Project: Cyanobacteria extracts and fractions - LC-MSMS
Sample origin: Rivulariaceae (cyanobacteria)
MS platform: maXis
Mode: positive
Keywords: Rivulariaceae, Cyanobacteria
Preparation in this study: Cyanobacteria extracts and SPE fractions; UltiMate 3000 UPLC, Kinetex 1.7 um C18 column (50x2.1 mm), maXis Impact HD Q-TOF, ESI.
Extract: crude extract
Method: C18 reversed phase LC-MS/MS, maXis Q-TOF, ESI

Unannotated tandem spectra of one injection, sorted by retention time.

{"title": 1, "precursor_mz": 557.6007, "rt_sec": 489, "x": [81.035, 83.051, 85.067, 95.053, 97.069, 109.071, 110.074, 111.087, 123.088, 125.105, 137.106, 151.123, 165.141, 179.158, 305.308, 319.323, 361.377, 554.449, 555.366, 555.398, 555.437, 557.600], "rel": [23, 18, 10, 91, 30, 100, 10, 34, 55, 14, 33, 23, 21, 12, 9, 10, 15, 9, 10, 11, 15, 42]}

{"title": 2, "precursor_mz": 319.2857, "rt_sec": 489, "x": [69.032, 71.049, 83.051, 85.067, 91.021, 93.037, 95.053, 97.069, 98.073, 105.039, 107.054, 111.087, 121.071, 125.104, 133.075, 135.053, 135.091, 161.073, 163.053, 169.076, 173.108, 177.073], "rel": [50, 8, 75, 23, 11, 15, 8, 100, 12, 9, 18, 44, 6, 21, 11, 6, 6, 7, 7, 7, 10, 6]}

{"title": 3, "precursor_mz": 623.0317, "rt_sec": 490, "x": [269.924, 287.935, 289.930, 291.926, 329.945, 331.943, 351.951, 353.947, 393.963, 413.970, 415.965, 455.981, 457.980, 475.990, 477.985, 540.003, 541.005, 558.015, 593.277, 621.460, 623.032], "rel": [4, 4, 5, 4, 4, 8, 6, 4, 17, 10, 10, 14, 4, 16, 30, 78, 10, 25, 4, 4, 100]}

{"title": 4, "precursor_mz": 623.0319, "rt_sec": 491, "x": [289.930, 331.944, 351.951, 353.947, 373.955, 393.963, 413.970, 415.967, 455.982, 457.979, 475.990, 477.984, 540.004, 541.007, 558.015, 623.032], "rel": [4, 9, 6, 4, 3, 16, 10, 11, 14, 5, 15, 29, 74, 9, 24, 100]}

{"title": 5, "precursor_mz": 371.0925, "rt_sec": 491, "x": [69.033, 71.048, 73.010, 83.051, 95.057, 97.069, 111.087, 121.076, 149.018, 167.034, 266.983, 267.984, 268.966, 281.037, 283.017, 284.997, 285.997, 286.995, 299.050, 300.049, 303.004, 369.318], "rel": [11, 9, 23, 11, 9, 16, 15, 13, 13, 9, 90, 13, 28, 16, 13, 100, 22, 14, 43, 13, 9, 8]}

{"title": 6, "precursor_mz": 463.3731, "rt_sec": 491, "x": [95.053, 125.032, 127.047, 139.049, 140.053, 151.050, 167.045, 177.069, 207.013, 223.045, 225.025, 281.037, 299.049, 300.051, 319.289, 347.320, 417.307, 417.365, 418.370, 445.364, 461.332, 463.368], "rel": [8, 13, 23, 100, 11, 9, 8, 17, 8, 17, 18, 11, 24, 9, 13, 20, 8, 24, 11, 23, 10, 19]}

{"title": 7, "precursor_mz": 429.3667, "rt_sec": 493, "x": [81.036, 95.053, 109.071, 123.089, 133.074, 135.091, 145.076, 147.091, 157.076, 159.092, 163.089, 171.095, 173.109, 175.089, 201.144, 211.129, 229.140, 393.344, 394.345, 411.356, 412.357, 429.366], "rel": [3, 8, 6, 4, 4, 6, 6, 4, 8, 8, 4, 4, 5, 12, 4, 4, 4, 11, 4, 23, 8, 100]}

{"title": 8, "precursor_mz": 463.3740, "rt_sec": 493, "x": [95.053, 105.039, 123.051, 125.032, 127.048, 137.033, 139.049, 140.052, 151.051, 177.067, 223.046, 225.024, 299.050, 300.049, 319.287, 347.321, 348.325, 417.368, 418.369, 445.363, 446.368, 463.371], "rel": [6, 8, 8, 15, 24, 9, 100, 10, 6, 15, 12, 12, 23, 8, 10, 24, 7, 24, 10, 25, 10, 15]}

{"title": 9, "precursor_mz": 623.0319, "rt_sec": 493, "x": [269.923, 289.930, 311.937, 329.947, 331.943, 351.949, 391.967, 393.964, 413.970, 415.965, 455.982, 457.978, 475.990, 477.984, 478.986, 540.004, 541.007, 558.016, 559.019, 623.032], "rel": [4, 5, 4, 4, 8, 6, 4, 16, 11, 12, 14, 5, 18, 32, 3, 80, 8, 27, 3, 100]}

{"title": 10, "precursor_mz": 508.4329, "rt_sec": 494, "x": [123.052, 125.032, 127.047, 139.049, 140.052, 151.051, 167.047, 177.068, 236.220, 301.276, 319.288, 347.321, 348.324, 373.302, 399.354, 417.365, 418.367, 445.362, 446.364, 463.374, 464.378, 465.381], "rel": [9, 9, 46, 100, 7, 7, 10, 21, 8, 11, 28, 35, 8, 13, 8, 39, 9, 74, 20, 88, 29, 8]}

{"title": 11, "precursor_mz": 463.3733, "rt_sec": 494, "x": [109.070, 125.032, 127.011, 127.047, 139.049, 163.051, 177.070, 193.099, 207.013, 223.043, 225.024, 281.037, 299.048, 300.050, 301.049, 319.289, 347.320, 417.367, 418.370, 419.332, 445.365, 461.336], "rel": [13, 20, 14, 18, 100, 10, 17, 10, 12, 30, 50, 19, 53, 13, 11, 13, 14, 23, 11, 18, 21, 10]}

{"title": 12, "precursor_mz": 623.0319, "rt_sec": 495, "x": [289.930, 331.944, 333.939, 351.948, 393.963, 413.972, 415.966, 455.983, 457.980, 475.990, 477.985, 478.985, 540.004, 541.005, 558.014, 623.032], "rel": [4, 9, 4, 7, 16, 8, 10, 12, 4, 16, 28, 4, 71, 9, 23, 100]}

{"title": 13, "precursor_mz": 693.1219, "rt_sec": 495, "x": [128.043, 223.043, 225.023, 265.240, 282.266, 299.048, 301.042, 355.062, 357.059, 360.024, 361.019, 392.271, 393.274, 395.327, 420.303, 421.307, 689.549, 690.511, 690.561, 691.487, 691.544, 693.120], "rel": [20, 1, 1, 1, 1, 1, 1, 2, 2, 1, 2, 10, 2, 2, 7, 2, 1, 1, 1, 2, 1, 100]}

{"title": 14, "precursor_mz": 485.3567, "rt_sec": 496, "x": [93.036, 95.055, 123.089, 149.108, 191.083, 191.157, 201.035, 235.153, 254.229, 255.238, 441.316, 442.309, 443.323, 444.332, 482.372, 482.521, 483.247, 483.346, 483.367, 483.461, 483.519, 485.356], "rel": [3, 3, 4, 2, 3, 3, 3, 2, 11, 3, 4, 5, 5, 2, 5, 2, 2, 8, 8, 2, 2, 100]}

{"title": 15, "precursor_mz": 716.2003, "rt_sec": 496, "x": [128.044, 262.238, 263.242, 272.245, 280.248, 386.260, 403.288, 414.254, 418.288, 431.319, 442.284, 443.287, 477.324, 504.476, 516.476, 517.478, 518.488, 534.488, 535.492, 696.546, 713.535, 714.552], "rel": [15, 100, 21, 9, 10, 7, 6, 15, 11, 10, 11, 6, 6, 8, 22, 7, 6, 21, 6, 8, 21, 12]}

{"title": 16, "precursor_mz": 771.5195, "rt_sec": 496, "x": [123.088, 194.982, 195.986, 243.192, 260.223, 278.234, 577.518, 578.520, 588.533, 599.497, 768.132, 768.542, 769.138, 769.518, 769.554, 771.517], "rel": [2, 100, 4, 4, 9, 2, 15, 6, 3, 5, 3, 3, 6, 3, 4, 20]}

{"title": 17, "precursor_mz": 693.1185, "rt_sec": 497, "x": [128.042, 134.069, 225.034, 262.236, 282.266, 283.270, 301.049, 356.063, 392.271, 393.279, 395.329, 402.980, 411.355, 417.029, 420.304, 420.988, 491.052, 633.148, 637.388, 690.421, 691.471, 693.118], "rel": [7, 1, 1, 1, 1, 1, 1, 1, 3, 1, 1, 1, 1, 1, 2, 1, 1, 1, 1, 1, 1, 100]}

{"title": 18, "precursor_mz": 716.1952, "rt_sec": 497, "x": [128.043, 233.211, 237.204, 250.237, 262.238, 263.242, 272.245, 276.255, 280.248, 282.264, 394.320, 431.321, 504.470, 516.476, 517.482, 518.488, 534.484, 535.488, 696.545, 713.173, 713.519, 714.529], "rel": [4, 4, 4, 13, 100, 17, 6, 4, 10, 6, 5, 4, 5, 15, 6, 5, 13, 4, 7, 7, 8, 10]}

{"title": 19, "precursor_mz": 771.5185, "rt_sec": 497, "x": [194.982, 195.986, 260.222, 265.241, 467.094, 541.122, 577.518, 578.521, 579.522, 599.503, 600.505, 633.143, 707.171, 708.164, 768.140, 768.557, 769.137, 769.497, 769.560, 771.517], "rel": [100, 3, 2, 3, 3, 3, 14, 8, 3, 5, 3, 3, 3, 2, 5, 3, 8, 3, 3, 23]}

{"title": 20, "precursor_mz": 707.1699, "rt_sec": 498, "x": [223.046, 224.047, 225.040, 281.037, 284.996, 286.995, 299.050, 300.051, 301.048, 355.060, 356.061, 357.059, 358.057, 359.019, 360.021, 361.018, 371.091, 372.094, 373.090, 429.083, 431.081, 707.171], "rel": [3, 1, 2, 1, 2, 1, 2, 2, 2, 5, 4, 7, 2, 2, 2, 2, 1, 1, 2, 1, 2, 100]}

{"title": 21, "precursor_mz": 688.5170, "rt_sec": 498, "x": [149.019, 167.032, 223.046, 224.047, 225.026, 266.984, 281.037, 284.996, 299.049, 341.008, 342.007, 355.060, 356.061, 357.059, 359.019, 360.019, 361.018, 371.092, 372.092, 429.083, 430.082, 431.080], "rel": [14, 16, 46, 16, 24, 13, 13, 37, 35, 27, 13, 100, 47, 33, 74, 33, 22, 24, 14, 30, 20, 15]}

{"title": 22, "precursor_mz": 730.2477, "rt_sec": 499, "x": [149.019, 223.046, 225.026, 239.077, 281.040, 284.996, 299.049, 341.007, 355.061, 356.060, 357.059, 359.019, 360.021, 361.018, 371.092, 372.092, 429.082, 430.083, 431.081, 467.097, 541.118, 542.119], "rel": [13, 41, 18, 12, 13, 24, 32, 20, 100, 35, 26, 72, 29, 18, 39, 15, 44, 22, 20, 26, 20, 13]}

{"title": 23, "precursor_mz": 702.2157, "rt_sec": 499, "x": [149.020, 167.032, 223.046, 224.046, 225.026, 266.985, 281.038, 284.996, 297.070, 299.049, 300.050, 341.008, 355.061, 356.061, 357.059, 359.019, 360.020, 371.093, 372.093, 429.082, 430.083, 445.114], "rel": [8, 7, 41, 8, 15, 10, 16, 25, 10, 41, 11, 18, 100, 35, 20, 40, 12, 27, 9, 24, 10, 7]}

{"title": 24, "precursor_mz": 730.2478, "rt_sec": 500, "x": [149.020, 167.032, 223.046, 225.025, 239.079, 281.038, 284.997, 299.049, 300.050, 341.008, 342.009, 355.061, 356.061, 357.059, 359.019, 360.020, 361.017, 371.092, 372.094, 429.083, 430.083, 431.081], "rel": [16, 15, 36, 24, 20, 12, 25, 35, 12, 24, 11, 100, 40, 26, 76, 36, 25, 28, 11, 47, 27, 21]}

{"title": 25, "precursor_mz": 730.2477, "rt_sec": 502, "x": [149.020, 167.033, 223.046, 225.025, 239.078, 281.036, 284.996, 299.049, 341.007, 342.009, 355.060, 356.061, 357.057, 359.020, 360.020, 361.016, 371.092, 372.092, 429.083, 430.084, 431.081, 445.114], "rel": [12, 13, 32, 18, 17, 13, 30, 38, 27, 12, 100, 38, 25, 74, 36, 23, 28, 12, 50, 31, 14, 11]}

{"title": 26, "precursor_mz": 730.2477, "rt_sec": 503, "x": [167.032, 223.046, 225.025, 239.079, 281.037, 284.997, 297.070, 299.048, 341.008, 355.060, 356.061, 357.060, 359.018, 360.019, 361.017, 371.092, 372.095, 429.083, 430.084, 431.084, 445.116, 467.098], "rel": [13, 36, 22, 13, 12, 19, 15, 40, 17, 100, 37, 19, 62, 27, 17, 37, 11, 34, 19, 16, 11, 15]}

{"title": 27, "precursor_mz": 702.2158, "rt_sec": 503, "x": [149.019, 167.032, 223.046, 224.046, 225.026, 266.985, 281.037, 284.996, 297.070, 299.049, 300.050, 341.008, 355.060, 356.061, 357.059, 359.019, 360.020, 361.017, 371.092, 372.094, 429.083, 430.084], "rel": [8, 7, 40, 8, 16, 10, 16, 27, 10, 44, 11, 17, 100, 37, 18, 39, 13, 8, 25, 9, 23, 9]}

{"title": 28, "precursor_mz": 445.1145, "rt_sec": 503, "x": [73.011, 91.024, 147.040, 149.019, 150.020, 167.032, 168.033, 207.013, 223.045, 225.025, 226.026, 284.996, 299.049, 324.976, 325.976, 341.008, 342.008, 342.990, 343.987, 359.019, 360.020, 361.016], "rel": [20, 7, 21, 55, 7, 47, 5, 13, 5, 50, 11, 7, 10, 19, 5, 47, 15, 21, 8, 100, 31, 18]}

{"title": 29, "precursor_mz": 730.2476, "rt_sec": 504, "x": [149.019, 167.033, 223.046, 225.025, 239.078, 266.986, 281.037, 284.997, 299.050, 300.050, 341.008, 355.061, 356.061, 357.060, 359.019, 360.020, 361.018, 371.092, 372.093, 418.987, 429.083, 430.082], "rel": [29, 21, 37, 23, 22, 13, 13, 33, 40, 14, 19, 100, 46, 30, 69, 31, 26, 28, 14, 13, 42, 24]}

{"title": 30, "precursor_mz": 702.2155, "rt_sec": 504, "x": [149.020, 167.032, 223.046, 224.047, 225.026, 266.985, 281.037, 284.996, 297.070, 299.050, 300.050, 341.008, 355.061, 356.061, 357.059, 359.020, 360.020, 361.018, 371.093, 372.093, 429.083, 430.084], "rel": [7, 7, 37, 8, 15, 10, 15, 25, 9, 42, 11, 16, 100, 34, 18, 39, 13, 7, 24, 9, 23, 8]}

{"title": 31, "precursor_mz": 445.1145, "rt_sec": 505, "x": [73.011, 91.024, 140.990, 147.039, 149.019, 150.021, 167.032, 207.012, 225.025, 226.025, 284.996, 293.159, 299.049, 324.975, 341.008, 342.007, 342.989, 343.990, 355.059, 359.019, 360.020, 361.016], "rel": [25, 12, 11, 24, 59, 8, 54, 17, 65, 12, 16, 9, 11, 20, 44, 15, 28, 8, 11, 100, 29, 13]}

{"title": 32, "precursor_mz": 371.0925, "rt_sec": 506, "x": [73.010, 91.024, 149.019, 167.031, 169.011, 225.025, 250.954, 265.007, 266.983, 267.985, 268.967, 269.966, 281.037, 283.016, 284.997, 285.995, 286.996, 299.048, 300.050, 301.047, 303.008, 355.060], "rel": [32, 15, 8, 19, 7, 14, 5, 5, 59, 14, 28, 7, 17, 14, 100, 18, 12, 45, 8, 6, 13, 15]}

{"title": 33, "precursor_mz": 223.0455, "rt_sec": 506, "x": [73.010, 91.025, 136.980, 150.998, 162.945, 164.964, 167.031, 169.012, 180.959, 188.997, 190.980, 191.981, 192.977, 194.976, 195.978, 196.954, 207.013, 208.016, 208.992, 209.992, 210.989, 214.965], "rel": [5, 2, 3, 5, 3, 3, 2, 10, 4, 3, 69, 11, 6, 7, 2, 3, 79, 11, 100, 21, 7, 2]}

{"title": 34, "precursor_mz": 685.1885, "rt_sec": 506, "x": [73.010, 149.020, 167.033, 223.046, 224.047, 225.025, 266.985, 281.038, 284.996, 285.996, 299.050, 300.049, 341.007, 355.060, 356.061, 357.058, 359.019, 360.020, 361.018, 371.092, 429.083, 430.084], "rel": [13, 16, 14, 46, 10, 22, 11, 9, 37, 10, 35, 10, 29, 100, 32, 20, 81, 22, 12, 26, 29, 11]}

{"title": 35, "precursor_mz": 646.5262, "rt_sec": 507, "x": [100.008, 118.021, 197.170, 222.204, 240.215, 251.185, 264.218, 275.187, 292.214, 293.199, 300.277, 310.225, 311.210, 312.213, 328.237, 346.248, 592.495, 610.505, 611.509, 628.517, 629.519, 646.525], "rel": [15, 10, 19, 8, 7, 7, 9, 12, 26, 25, 13, 43, 100, 19, 30, 20, 9, 17, 8, 17, 7, 8]}

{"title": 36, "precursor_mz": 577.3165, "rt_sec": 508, "x": [435.248, 447.211, 461.229, 507.272, 508.276, 517.259, 534.258, 535.268, 536.271, 537.276, 549.321, 577.316], "rel": [2, 2, 1, 5, 2, 1, 2, 56, 22, 4, 2, 100]}

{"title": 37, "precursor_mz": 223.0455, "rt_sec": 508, "x": [104.026, 151.000, 162.944, 169.009, 170.996, 178.941, 178.982, 184.184, 190.981, 191.983, 192.980, 196.955, 207.012, 208.013, 208.992, 209.993, 210.992], "rel": [3, 3, 3, 7, 4, 4, 3, 6, 69, 8, 4, 6, 63, 8, 100, 9, 7]}

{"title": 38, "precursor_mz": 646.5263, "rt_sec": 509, "x": [100.008, 118.020, 197.171, 222.204, 233.172, 240.218, 251.185, 265.202, 275.188, 292.215, 293.199, 300.278, 310.226, 311.211, 312.213, 328.238, 346.249, 610.502, 611.512, 628.517, 644.430, 646.522], "rel": [15, 10, 19, 9, 9, 9, 9, 9, 14, 25, 27, 20, 49, 100, 20, 27, 20, 23, 12, 17, 12, 14]}

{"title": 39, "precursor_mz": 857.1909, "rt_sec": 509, "x": [223.045, 299.049, 300.052, 301.047, 355.061, 356.062, 357.059, 359.020, 360.019, 361.016, 429.083, 430.087, 431.084, 687.533, 688.530, 797.517, 853.643, 854.634, 855.166, 855.588, 855.620, 857.191], "rel": [3, 3, 2, 1, 4, 2, 4, 1, 1, 1, 1, 1, 1, 3, 1, 2, 1, 2, 1, 1, 1, 100]}

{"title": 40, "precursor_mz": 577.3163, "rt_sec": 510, "x": [435.247, 447.211, 461.229, 507.271, 508.275, 517.254, 534.260, 535.269, 536.271, 537.275, 549.324, 575.456, 577.316], "rel": [3, 3, 2, 10, 3, 2, 2, 72, 29, 5, 2, 1, 100]}

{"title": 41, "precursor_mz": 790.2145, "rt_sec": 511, "x": [198.955, 216.965, 223.047, 262.236, 263.222, 280.251, 300.278, 327.221, 350.291, 355.060, 357.051, 371.094, 415.027, 577.521, 590.555, 608.559, 786.597, 787.049, 787.510, 787.566, 788.500, 788.576], "rel": [100, 31, 42, 31, 26, 46, 37, 32, 46, 65, 36, 39, 26, 61, 25, 29, 54, 29, 53, 67, 37, 51]}

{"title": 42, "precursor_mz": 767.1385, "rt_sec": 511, "x": [178.064, 194.982, 247.225, 265.237, 299.049, 350.299, 355.056, 357.200, 410.354, 417.024, 577.520, 578.517, 599.500, 707.175, 708.178, 709.165, 763.553, 764.574, 765.517, 765.550, 765.581, 767.139], "rel": [3, 76, 4, 4, 3, 8, 3, 3, 4, 3, 24, 7, 7, 8, 5, 7, 6, 5, 6, 6, 8, 100]}

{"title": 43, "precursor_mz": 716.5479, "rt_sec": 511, "x": [130.058, 161.109, 247.227, 254.232, 265.238, 266.241, 282.265, 283.250, 292.250, 355.059, 366.291, 394.324, 395.328, 416.271, 431.319, 458.344, 477.326, 669.527, 670.530, 713.543, 714.546, 716.549], "rel": [14, 11, 19, 34, 100, 19, 26, 14, 20, 14, 35, 78, 23, 26, 23, 17, 15, 51, 16, 23, 13, 16]}

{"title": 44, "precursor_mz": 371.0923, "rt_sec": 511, "x": [73.011, 91.023, 149.018, 167.031, 227.021, 248.970, 265.008, 266.984, 267.990, 268.965, 269.970, 281.036, 283.021, 284.996, 286.000, 286.996, 299.049, 300.050, 301.046, 303.009, 355.062, 368.409], "rel": [13, 10, 9, 13, 4, 4, 8, 33, 4, 31, 4, 11, 8, 100, 13, 14, 27, 7, 4, 5, 14, 4]}

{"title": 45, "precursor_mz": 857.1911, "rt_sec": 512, "x": [223.046, 225.026, 284.997, 299.051, 300.049, 301.049, 355.060, 356.061, 357.057, 358.059, 359.020, 360.023, 361.019, 373.090, 429.083, 430.081, 431.080, 793.508, 854.634, 855.229, 855.645, 857.191], "rel": [2, 1, 1, 1, 1, 1, 5, 3, 3, 1, 1, 1, 1, 1, 2, 1, 2, 1, 3, 3, 2, 100]}

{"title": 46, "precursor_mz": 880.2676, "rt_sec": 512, "x": [223.043, 225.027, 264.255, 299.049, 301.047, 355.061, 356.058, 357.056, 359.020, 371.092, 429.082, 445.111, 541.120, 709.171, 713.546, 861.154, 862.156, 863.154, 876.542, 877.552, 878.547, 878.615], "rel": [14, 9, 8, 19, 8, 25, 18, 13, 12, 18, 20, 13, 10, 19, 21, 8, 8, 9, 100, 70, 25, 16]}

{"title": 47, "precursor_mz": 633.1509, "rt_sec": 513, "x": [223.045, 224.047, 225.027, 226.028, 281.037, 284.996, 285.994, 286.994, 294.229, 299.049, 300.051, 301.046, 312.242, 355.061, 356.060, 357.058, 358.056, 361.013, 371.093, 630.490, 631.502, 633.150], "rel": [21, 5, 10, 4, 7, 10, 6, 6, 4, 16, 4, 7, 4, 25, 11, 17, 4, 5, 4, 6, 7, 100]}

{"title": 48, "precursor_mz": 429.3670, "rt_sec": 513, "x": [83.053, 105.038, 109.070, 119.055, 123.090, 135.090, 145.074, 149.018, 159.094, 167.029, 175.089, 184.869, 199.131, 228.165, 359.011, 363.365, 385.335, 411.355, 426.368, 427.198, 427.296, 429.371], "rel": [46, 30, 33, 30, 50, 34, 44, 68, 40, 33, 58, 34, 35, 36, 34, 54, 68, 75, 50, 36, 100, 52]}

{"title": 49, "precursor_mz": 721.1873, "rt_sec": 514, "x": [223.045, 237.063, 284.998, 286.994, 299.047, 300.049, 301.046, 313.065, 315.063, 355.059, 356.062, 357.059, 358.059, 359.020, 360.022, 361.019, 369.077, 370.077, 371.076, 373.090, 719.556, 721.187], "rel": [3, 3, 2, 2, 2, 2, 2, 2, 2, 3, 3, 4, 2, 4, 2, 3, 3, 2, 5, 2, 2, 100]}

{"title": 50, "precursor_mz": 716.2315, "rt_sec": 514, "x": [223.046, 225.025, 237.062, 254.232, 264.255, 265.238, 284.996, 299.049, 313.066, 355.060, 356.060, 357.058, 359.019, 369.077, 370.077, 371.089, 373.034, 385.109, 394.324, 429.083, 713.546, 714.549], "rel": [45, 19, 35, 19, 21, 23, 38, 51, 31, 100, 32, 18, 54, 82, 31, 29, 20, 19, 21, 24, 37, 19]}

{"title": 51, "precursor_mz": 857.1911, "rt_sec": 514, "x": [300.053, 301.049, 355.062, 356.066, 357.059, 359.018, 360.023, 429.091, 430.087, 431.074, 456.297, 633.153, 721.186, 722.190, 793.500, 837.601, 853.617, 854.636, 855.230, 855.565, 855.643, 857.194], "rel": [2, 1, 2, 3, 3, 2, 2, 1, 2, 2, 1, 2, 5, 3, 3, 1, 1, 42, 45, 2, 28, 100]}

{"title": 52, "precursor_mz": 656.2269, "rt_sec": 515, "x": [254.234, 355.061, 652.514, 653.516, 654.521], "rel": [2, 2, 37, 100, 35]}

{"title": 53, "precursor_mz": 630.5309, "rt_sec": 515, "x": [84.010, 102.024, 114.025, 132.038, 223.046, 225.027, 284.996, 294.230, 295.227, 299.050, 300.277, 312.242, 313.246, 330.253, 355.060, 356.062, 384.302, 594.509, 595.514, 612.518, 613.522, 630.530], "rel": [30, 52, 19, 12, 24, 12, 20, 71, 16, 18, 55, 100, 19, 40, 36, 16, 12, 45, 15, 48, 25, 18]}

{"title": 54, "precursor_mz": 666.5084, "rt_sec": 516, "x": [149.019, 167.034, 225.024, 239.078, 284.997, 299.050, 299.184, 332.245, 333.252, 341.006, 355.060, 359.020, 360.020, 361.017, 390.290, 391.293, 429.083, 619.517, 622.027, 663.448, 664.513, 666.508], "rel": [3, 3, 4, 3, 3, 2, 3, 34, 5, 3, 4, 11, 3, 2, 29, 8, 4, 3, 2, 3, 2, 100]}

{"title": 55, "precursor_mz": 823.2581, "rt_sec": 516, "x": [264.256, 355.061, 535.269, 652.513, 653.517, 654.521, 655.513, 820.610, 821.554, 821.638, 823.254], "rel": [4, 3, 4, 100, 47, 14, 2, 4, 3, 2, 41]}

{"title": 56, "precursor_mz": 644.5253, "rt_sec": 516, "x": [73.011, 223.045, 225.026, 237.062, 238.063, 239.062, 266.984, 281.038, 284.996, 285.996, 299.049, 300.050, 301.048, 341.007, 350.296, 355.060, 356.061, 357.059, 359.020, 360.020, 371.092, 429.083], "rel": [7, 21, 13, 71, 18, 9, 11, 14, 32, 7, 41, 12, 7, 8, 12, 100, 37, 20, 20, 6, 16, 10]}

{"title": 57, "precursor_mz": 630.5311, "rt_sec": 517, "x": [84.010, 102.024, 114.025, 132.039, 234.205, 235.189, 276.218, 294.230, 295.224, 300.277, 301.281, 312.241, 313.245, 330.253, 348.267, 355.060, 384.302, 594.508, 595.512, 612.519, 613.522, 630.530], "rel": [29, 55, 22, 13, 9, 9, 10, 76, 18, 55, 11, 100, 17, 43, 11, 11, 9, 40, 16, 52, 20, 16]}

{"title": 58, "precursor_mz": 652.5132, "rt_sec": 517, "x": [352.236, 355.063, 634.504, 649.165, 650.165, 652.513], "rel": [1, 1, 1, 15, 11, 100]}

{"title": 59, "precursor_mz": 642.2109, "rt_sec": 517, "x": [73.010, 223.046, 225.025, 237.062, 238.063, 239.068, 266.985, 281.037, 284.996, 285.997, 297.069, 299.049, 300.050, 341.008, 355.060, 356.061, 357.059, 359.019, 360.019, 371.093, 372.094, 429.082], "rel": [6, 20, 11, 74, 17, 6, 12, 14, 33, 8, 6, 42, 11, 9, 100, 36, 19, 23, 8, 18, 6, 9]}

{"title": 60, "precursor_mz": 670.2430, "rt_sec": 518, "x": [149.019, 163.038, 167.032, 225.023, 237.062, 239.077, 284.995, 299.049, 300.049, 341.008, 345.229, 355.061, 356.061, 357.058, 359.020, 360.019, 361.019, 371.091, 374.219, 429.084, 667.517, 668.499], "rel": [25, 21, 36, 34, 44, 39, 28, 44, 20, 39, 42, 100, 30, 18, 80, 30, 20, 17, 22, 33, 23, 20]}
